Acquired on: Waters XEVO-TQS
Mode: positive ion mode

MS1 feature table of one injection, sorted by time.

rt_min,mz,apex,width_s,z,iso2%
17.39,631.839,1.4e7,8,-,-
17.39,239.925,1.3e7,10,-,-
17.41,512.051,1.9e7,11,-,-
17.41,474.084,1.7e7,12,-,-
17.41,474.276,1.7e7,10,-,-
17.41,177.169,1.7e7,53,-,-
17.41,474.596,1.6e7,9,-,-
17.41,271.238,1.4e7,20,-,-
17.41,282.444,1.3e7,26,-,-
17.41,109.094,1.3e7,7,-,-
17.41,106.020,1.3e7,14,-,-
17.43,528.633,1.9e7,12,-,-
17.43,474.468,1.9e7,10,-,-
17.43,474.340,1.8e7,11,-,-
17.43,528.697,1.7e7,8,-,-
17.43,528.761,1.6e7,6,-,-
17.43,176.977,1.5e7,58,-,-
17.43,512.691,1.5e7,6,-,-
17.43,79.634,1.5e7,16,-,-
17.43,705.464,1.4e7,70,-,-
17.44,527.865,1.7e7,10,-,-
17.44,71.372,1.7e7,70,-,-
17.44,705.272,1.6e7,63,-,-
17.44,239.989,1.5e7,12,-,-
17.44,240.245,1.5e7,17,-,-
17.44,240.309,1.5e7,18,-,-
17.44,530.362,1.5e7,5,-,-
17.44,240.053,1.4e7,16,-,-
17.46,85.077,2.0e7,68,-,-
17.46,85.269,1.8e7,38,-,-
17.46,240.437,1.3e7,5,-,-
17.48,177.233,1.8e7,39,-,-
17.48,268.484,1.7e7,20,-,-
17.48,779.280,1.4e7,49,-,-
17.48,779.344,1.3e7,9,-,-
17.49,195.035,2.0e7,78,-,-
17.49,195.099,2.0e7,63,-,-
17.49,267.652,1.8e7,28,-,-
17.49,194.843,1.6e7,27,-,-
17.49,282.316,1.6e7,67,-,-
17.49,130.163,1.6e7,355,-,-
17.49,85.205,1.6e7,61,-,-
17.49,240.181,1.5e7,13,-,-
17.49,195.356,1.5e7,12,-,-
17.49,268.548,1.2e7,11,-,-
17.51,85.141,1.6e7,63,-,-
17.51,705.400,1.6e7,52,-,-
17.51,282.124,1.5e7,20,-,-
17.53,705.208,1.8e7,49,-,-
17.53,122.671,1.8e7,27,-,-
17.53,178.834,1.4e7,7,-,-
17.54,294.290,1.9e7,23,-,-
17.54,294.354,1.8e7,19,-,-
17.54,119.276,1.8e7,7,-,-
17.54,119.148,1.6e7,15,-,-
17.54,80.082,1.6e7,99,-,-
17.54,282.188,1.6e7,52,-,-
17.54,281.995,1.5e7,62,-,-
17.54,84.693,1.4e7,32,-,-
17.56,58.627,2.0e7,11,-,-
17.56,294.418,1.8e7,16,-,-
17.56,149.440,1.8e7,53,-,-
17.56,104.098,1.7e7,5,-,-
17.56,282.252,1.7e7,11,-,-
17.56,118.956,1.7e7,20,-,-
17.56,80.018,1.7e7,83,-,-
17.56,80.146,1.7e7,81,-,-
17.56,294.546,1.5e7,9,-,-
17.56,282.380,1.5e7,28,-,-
17.56,179.282,1.5e7,9,-,-
17.56,178.962,1.5e7,8,-,-
17.56,106.148,1.4e7,24,-,-
17.58,267.716,2.0e7,35,-,-
17.58,119.020,2.0e7,34,-,-
17.58,148.479,1.9e7,70,-,-
17.58,294.034,1.9e7,22,-,-
17.58,293.842,1.9e7,21,-,-
17.58,119.084,1.8e7,19,-,-
17.58,59.331,1.7e7,12,-,-
17.58,118.828,1.7e7,16,-,-
17.58,119.212,1.7e7,24,-,-
17.58,106.084,1.6e7,26,-,-
17.58,281.931,1.5e7,12,-,-
17.58,106.212,1.4e7,6,-,-
17.59,293.906,1.7e7,23,-,-
17.59,118.892,1.7e7,30,-,-
17.59,80.594,1.6e7,24,-,-
17.61,294.098,2.0e7,21,-,-
17.61,81.299,1.8e7,33,-,-
17.61,84.821,1.6e7,69,-,-
17.61,162.760,1.6e7,10,-,-
17.63,294.162,2.0e7,19,-,-
17.63,294.226,1.9e7,25,-,-
17.63,292.625,1.6e7,8,-,-
17.63,134.710,1.5e7,6,-,-
17.63,163.272,1.4e7,6,-,-
17.64,84.949,1.7e7,75,-,-
17.64,294.482,1.6e7,12,-,-
17.64,139.962,1.5e7,12,-,-
17.64,278.217,1.4e7,7,-,-
17.66,137.912,1.9e7,38,-,-
17.66,84.885,1.9e7,52,-,-
17.66,137.336,1.7e7,37,-,-
17.68,137.976,2.0e7,36,-,-
17.68,293.970,1.9e7,25,-,-
17.68,136.568,1.8e7,34,-,-
17.68,123.247,1.8e7,378,-,-
17.68,147.326,1.8e7,84,-,-
17.68,108.966,1.8e7,41,-,-
17.68,135.159,1.8e7,41,-,-
17.68,137.656,1.6e7,7,-,-
17.68,106.852,1.5e7,9,-,-
17.69,122.735,2.0e7,41,-,-
17.69,109.158,1.8e7,42,-,-
17.69,113.128,1.7e7,32,-,-
17.69,96.605,1.6e7,27,-,-
17.69,111.015,1.5e7,14,-,-
17.69,113.320,1.4e7,14,-,-
17.71,136.632,1.8e7,44,-,-
17.71,97.374,1.7e7,24,-,-
17.71,94.556,1.6e7,34,-,-
17.71,79.762,1.6e7,70,-,-
17.71,79.698,1.5e7,32,-,-
17.73,162.696,1.3e7,4,-,-
17.75,150.721,1.9e7,66,-,-
17.75,109.286,1.8e7,25,-,-
17.75,123.951,1.6e7,20,-,-
17.75,139.834,1.6e7,14,-,-
17.75,111.207,1.4e7,8,-,-
17.76,163.016,1.9e7,53,-,-
17.76,109.094,1.9e7,23,-,-
17.76,151.361,1.8e7,34,-,-
17.76,278.538,1.6e7,19,-,-
17.78,106.916,2.0e7,26,-,-
17.78,163.144,1.9e7,49,-,-
17.78,95.773,1.9e7,27,-,-
17.78,79.890,1.8e7,71,-,-
17.78,134.774,1.7e7,41,-,-
17.78,106.980,1.7e7,21,-,-
17.78,278.025,1.7e7,36,-,-
17.78,107.172,1.6e7,7,-,-
17.78,109.222,1.6e7,40,-,-
17.80,136.696,2.0e7,52,-,-
17.80,120.749,1.9e7,77,-,-
17.80,277.769,1.9e7,32,-,-
17.80,138.105,1.8e7,35,-,-
17.80,113.256,1.7e7,31,-,-
17.80,95.645,1.6e7,8,-,-
17.80,279.498,1.6e7,19,-,-
17.80,249.018,1.6e7,5,-,-
17.80,95.709,1.6e7,17,-,-
17.80,80.210,1.5e7,47,-,-
17.81,113.192,1.9e7,38,-,-
17.81,108.901,1.9e7,35,-,-
17.81,112.808,1.9e7,31,-,-
17.81,179.090,1.8e7,50,-,-
17.81,80.658,1.8e7,39,-,-
17.81,107.044,1.8e7,23,-,-
17.81,112.744,1.7e7,25,-,-
17.81,111.143,1.7e7,24,-,-
17.81,121.966,1.7e7,20,-,-
17.81,139.962,1.5e7,11,-,-
17.81,106.788,1.4e7,7,-,-
17.83,134.967,2.0e7,40,-,-
17.83,130.035,2.0e7,39,-,-
17.83,124.079,2.0e7,22,-,-
17.83,113.000,1.9e7,41,-,-
17.83,121.326,1.8e7,40,-,-
17.83,79.826,1.8e7,58,-,-
17.83,123.311,1.7e7,35,-,-
17.83,139.321,1.7e7,17,-,-
17.83,124.015,1.7e7,27,-,-
17.83,194.907,1.7e7,87,-,-
17.83,138.233,1.7e7,29,-,-
17.83,111.079,1.6e7,41,-,-
17.85,112.936,2.0e7,34,-,-
17.85,122.799,1.9e7,42,-,-
17.85,179.218,1.9e7,44,-,-
17.85,134.838,1.9e7,31,-,-
17.85,163.080,1.8e7,56,-,-
17.85,176.977,1.8e7,37,-,-
17.85,195.228,1.8e7,76,-,-
17.85,278.346,1.8e7,9,-,-
17.85,278.282,1.7e7,19,-,-
17.85,277.833,1.7e7,44,-,-
17.85,277.961,1.6e7,20,-,-
17.85,278.217,1.6e7,11,-,-
17.85,194.843,1.6e7,31,-,-
17.85,146.558,1.6e7,31,-,-
17.86,178.962,1.9e7,27,-,-
17.86,179.026,1.8e7,44,-,-
17.86,162.824,1.8e7,48,-,-
17.86,163.208,1.8e7,47,-,-
17.86,179.154,1.7e7,42,-,-
17.86,177.297,1.6e7,36,-,-
17.86,88.536,1.5e7,20,-,-
17.86,152.898,1.4e7,12,-,-
17.88,69.578,2.0e7,48,-,-
17.88,176.913,1.9e7,85,-,-
17.88,79.954,1.9e7,88,-,-
